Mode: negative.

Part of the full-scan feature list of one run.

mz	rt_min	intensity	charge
993.190	6.00	6.1e1	1
999.273	6.00	5.4e1	-
1044.132	6.00	4.2e1	-
572.037	6.00	3.2e1	-
579.009	6.00	2.7e1	-
998.467	6.00	2.2e1	-
1985.352	6.00	1.5e1	-
521.020	6.01	6.8e1	-
600.971	6.01	6.5e1	-
602.983	6.01	6.1e1	-
1012.144	6.01	4.7e1	1
972.258	6.01	2.2e1	-
1124.402	6.01	2.1e1	-
134.895	6.01	1.8e1	-
617.980	6.01	1.7e1	-
1120.091	6.01	1.4e1	-
600.977	6.02	5.1e1	-
1184.408	6.02	2.6e1	-
345.910	6.02	2.6e1	-
577.023	6.03	9.8e1	-
547.043	6.03	6.9e1	1
571.032	6.03	5.2e1	-
573.033	6.03	3.7e1	-
172.832	6.03	3.7e1	-
565.005	6.03	3.6e1	-
336.040	6.03	2.6e1	-
538.029	6.03	2.5e1	-
547.032	6.04	7.5e1	-
226.877	6.04	3.1e1	-
518.078	6.04	3.0e1	-
168.838	6.04	2.9e1	-
1023.141	6.04	2.8e1	-
584.019	6.04	2.8e1	-
449.070	6.04	2.7e1	-
372.046	6.04	2.0e1	-
529.023	6.05	6.4e1	-
879.181	6.05	5.6e1	-
532.027	6.05	4.2e1	-
518.088	6.05	3.5e1	-
691.943	6.05	2.3e1	-
1154.359	6.05	2.0e1	-
573.266	6.05	1.8e1	-
821.324	6.05	3.9e1	-
170.832	6.05	3.5e1	-
1121.245	6.05	2.2e1	-
341.095	6.05	2.2e1	-
432.125	6.05	2.1e1	-
1003.337	6.05	1.9e1	-
809.358	6.06	1.8e1	-
223.059	6.07	4.6e1	-
341.102	6.07	2.2e1	-
837.324	6.07	1.5e1	-
642.996	6.07	1.4e1	-
521.331	6.08	4.9e1	-
761.297	6.08	4.2e1	-
495.103	6.08	3.8e1	-
161.041	6.08	1.5e1	-
137.010	6.10	3.9e1	-
577.307	6.11	1.7e1	-
563.334	6.11	3.0e1	-
619.321	6.11	2.6e1	-
691.103	6.16	2.8e1	-
183.013	6.16	1.5e1	-
521.326	6.16	7.1e1	-
677.124	6.17	2.8e1	-
663.267	6.19	3.0e1	-
837.316	6.19	2.3e1	-
495.105	6.19	2.2e1	-
789.256	6.19	1.8e1	-
522.339	6.19	1.4e1	-
821.320	6.20	6.8e1	1
822.345	6.20	3.0e1	-
223.065	6.21	2.8e1	-
137.007	6.24	3.1e1	-
561.325	6.27	3.5e1	-
593.170	6.27	3.1e1	-
691.092	6.27	2.7e1	-
607.360	6.27	2.5e1	-
572.233	6.27	2.4e1	-
462.107	6.27	1.7e1	-
563.347	6.28	2.1e1	-
125.874	6.28	1.8e1	-
577.326	6.29	3.4e1	-
563.334	6.30	3.0e1	-
555.290	6.30	2.5e1	-
523.350	6.31	2.0e1	-
675.258	6.32	3.0e1	-
690.087	6.32	2.3e1	-
115.920	6.32	1.9e1	-
659.277	6.33	3.7e1	-
615.277	6.33	3.5e1	-
603.332	6.34	1.4e1	-
102.950	6.35	2.7e1	-
493.101	6.36	3.4e1	-
641.121	6.37	2.9e1	-
185.035	6.38	1.7e1	-
115.920	6.38	1.7e1	-
133.010	6.38	1.6e1	-
521.338	6.39	2.0e1	-
545.335	6.39	2.0e1	-
561.320	6.41	3.4e1	1
605.351	6.42	3.9e1	-
605.338	6.43	3.6e1	-
501.295	6.43	1.7e1	-
477.106	6.44	2.6e1	-
447.185	6.47	1.5e1	-
102.947	6.48	1.9e1	-
577.325	6.49	1.4e1	-
575.308	6.53	2.3e1	-
805.303	6.55	1.8e1	-
545.314	6.55	1.7e1	-
606.358	6.55	1.9e1	-
480.100	6.56	1.6e1	-
116.927	6.58	7.4e1	-
170.834	6.58	3.8e1	-
605.345	6.58	3.7e1	-
479.117	6.58	2.2e1	-
471.185	6.58	2.1e1	-
608.172	6.59	2.6e1	-
125.877	6.59	1.8e1	-
561.329	6.60	3.5e1	-
619.331	6.60	1.9e1	1
102.947	6.66	2.1e1	-
170.835	6.66	3.1e1	-
168.841	6.66	2.3e1	-
125.875	6.66	2.0e1	-
115.919	6.66	1.9e1	-
477.112	6.69	2.3e1	-
493.104	6.69	2.0e1	-
506.114	6.70	1.1e2	-
543.310	6.70	2.5e1	-
160.843	6.70	1.6e1	-
137.007	6.71	3.0e1	-
501.294	6.71	2.1e1	-
535.067	6.71	3.9e1	-
524.040	6.71	1.8e1	-
448.071	6.72	2.9e1	-
508.123	6.72	1.5e1	-
535.078	6.73	3.7e1	-
180.867	6.73	1.4e1	-
170.831	6.74	3.7e1	-
102.948	6.75	2.3e1	-
561.316	6.76	1.8e1	-
476.111	6.76	4.5e1	-
137.008	6.80	3.3e1	-
492.103	6.81	4.9e1	-
168.840	6.81	2.8e1	-
127.875	6.82	1.7e1	-
137.010	6.82	3.4e1	-
160.845	6.82	1.4e1	-
168.838	6.85	2.7e1	-
162.839	6.85	2.1e1	-
170.836	6.86	3.9e1	-
174.831	6.86	2.0e1	-
115.921	6.86	1.7e1	-
607.158	6.88	2.9e1	-
479.246	6.88	2.7e1	-
490.081	6.88	1.6e1	-
160.845	6.93	1.6e1	-
125.872	6.94	2.7e1	-
172.832	6.98	3.9e1	-
607.154	6.99	1.8e1	-
749.394	7.00	1.5e1	-
492.101	7.04	4.2e1	-
162.841	7.05	1.8e1	-
160.839	7.07	2.3e1	-
161.865	7.08	1.4e1	-
115.921	7.09	1.9e1	-
127.869	7.10	2.0e1	-
127.873	7.11	2.0e1	-
102.946	7.13	2.6e1	-
115.919	7.14	1.6e1	-
174.830	7.15	2.1e1	-
117.933	7.15	1.4e1	-
168.836	7.16	2.8e1	-
492.106	7.17	3.1e1	-
160.846	7.17	3.1e1	-
146.937	7.20	1.6e1	-
561.319	7.22	1.4e1	-
125.873	7.25	3.5e1	-
159.869	7.25	1.4e1	-
195.809	7.26	2.2e1	-
115.924	7.26	2.0e1	-
127.872	7.28	2.8e1	-
102.948	7.28	2.8e1	-
162.839	7.29	2.7e1	-
172.828	7.31	3.8e1	-
137.009	7.36	4.5e1	-
170.833	7.36	4.3e1	-
291.177	7.36	2.7e1	-
242.179	7.36	2.7e1	-
476.104	7.37	4.8e1	-
168.839	7.37	3.1e1	-
125.875	7.37	3.9e1	-
162.841	7.41	3.3e1	-
199.801	7.41	1.5e1	-
115.920	7.46	2.2e1	-
174.825	7.46	1.5e1	-
172.831	7.47	3.2e1	-
197.809	7.47	2.8e1	-
